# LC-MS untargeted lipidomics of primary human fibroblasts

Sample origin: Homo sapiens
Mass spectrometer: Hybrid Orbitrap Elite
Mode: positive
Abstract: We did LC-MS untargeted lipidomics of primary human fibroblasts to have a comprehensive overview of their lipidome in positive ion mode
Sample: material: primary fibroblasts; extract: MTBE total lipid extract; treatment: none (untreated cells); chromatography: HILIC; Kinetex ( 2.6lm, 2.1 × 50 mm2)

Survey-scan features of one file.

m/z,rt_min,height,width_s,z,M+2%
621.310,0.72,9.8e4,4,1,-
1250.871,0.72,9.0e4,4,1,-
801.553,0.72,8.2e4,3,1,-
612.163,0.72,5.8e4,4,-,-
686.183,0.72,5.2e4,3,1,-
632.394,0.72,4.1e4,3,1,-
313.274,0.72,3.8e4,4,-,-
702.214,0.72,3.7e4,3,-,-
679.364,0.72,3.2e4,3,-,-
628.551,0.72,2.9e4,3,-,-
615.368,0.72,2.6e4,3,-,-
654.332,0.73,6.7e6,4,1,6
637.306,0.73,1.6e6,4,1,4
682.364,0.73,4.5e5,3,1,5
1290.631,0.73,3.1e5,3,1,24
695.359,0.73,2.3e5,3,1,-
1056.558,0.73,1.7e5,2,-,-
448.290,0.73,1.2e5,4,-,-
527.336,0.73,1.2e5,3,1,-
710.395,0.73,1.0e5,3,1,-
1222.840,0.73,7.8e4,3,1,-
1316.779,0.73,7.5e4,3,1,-
1291.133,0.73,6.6e4,3,1,-
431.179,0.73,6.2e4,4,1,-
696.379,0.73,5.3e4,4,1,-
724.411,0.73,5.2e4,5,1,-
1082.707,0.73,4.0e4,3,-,-
972.482,0.73,3.8e4,3,2,-
666.369,0.73,3.8e4,3,-,-
484.306,0.73,3.6e4,4,-,-
538.144,0.73,3.6e4,3,-,-
1608.782,0.73,3.4e4,3,2,-
628.195,0.73,3.3e4,4,-,-
371.101,0.73,3.1e4,3,-,-
681.343,0.73,3.1e4,3,-,-
462.306,0.73,2.8e4,3,-,-
554.175,0.73,2.6e4,3,-,-
467.279,0.73,2.4e4,4,-,-
343.212,0.73,2.1e4,5,-,-
581.242,0.73,2.0e4,4,-,-
1180.663,0.73,1.4e4,3,-,-
403.233,0.75,1.2e6,4,1,3
279.159,0.75,5.0e5,4,1,-
932.484,0.75,1.3e5,3,1,-
361.222,0.75,1.3e5,4,1,-
329.160,0.75,1.0e5,3,1,-
420.259,0.75,4.4e4,3,-,-
378.249,0.75,4.2e4,3,1,-
476.322,0.75,3.4e4,5,-,-
461.285,0.75,3.2e4,3,-,-
385.258,0.75,2.5e4,3,-,-
490.337,0.75,2.4e4,4,-,-
402.285,0.75,2.2e4,5,-,-
319.190,0.75,1.8e4,7,-,-
585.389,0.75,1.4e4,3,-,-
418.316,0.75,1.3e4,5,-,-
318.191,0.76,1.4e5,3,-,-
339.180,0.76,8.2e4,4,-,-
343.154,0.76,8.0e4,3,-,-
321.170,0.76,7.9e4,3,-,-
1138.615,0.76,6.1e4,4,1,30
332.149,0.76,5.0e4,3,-,-
205.086,0.76,4.7e4,3,-,-
360.181,0.76,4.5e4,3,-,-
301.165,0.76,2.6e4,3,-,-
352.248,0.76,2.4e4,3,-,-
481.243,0.76,2.2e4,3,-,-
411.201,0.76,2.2e4,2,-,-
542.207,0.76,2.1e4,2,-,-
484.254,0.76,2.1e4,3,-,-
293.139,0.76,1.9e4,3,-,-
305.248,0.76,1.8e4,4,-,-
366.264,0.76,1.7e4,5,-,-
324.217,0.76,1.6e4,3,-,-
904.543,0.76,1.4e4,3,-,-
750.408,0.76,1.3e4,6,-,-
449.217,0.76,1.3e4,3,-,-
409.222,0.76,1.2e4,3,-,-
267.172,0.77,5.6e5,2,1,-
316.154,0.77,2.4e5,3,1,-
302.139,0.77,2.0e5,4,1,-
330.170,0.77,6.8e4,3,-,-
307.154,0.77,5.4e4,3,-,-
353.196,0.77,5.2e4,5,1,-
325.165,0.77,4.5e4,3,-,-
293.248,0.77,3.4e4,3,-,-
335.185,0.77,3.4e4,4,-,-
277.144,0.77,3.2e4,4,-,-
501.285,0.77,2.8e4,4,-,-
391.212,0.77,2.3e4,4,-,-
279.123,0.77,2.0e4,4,-,-
287.201,0.77,1.9e4,5,-,-
289.216,0.77,1.8e4,5,-,-
291.232,0.77,1.7e4,5,-,-
1164.764,0.77,1.6e4,4,-,-
377.196,0.77,1.6e4,3,-,-
346.295,0.77,1.4e4,3,-,-
271.206,0.77,1.3e4,3,-,-
355.175,0.77,1.3e4,3,-,-
502.317,0.79,2.8e6,3,1,3
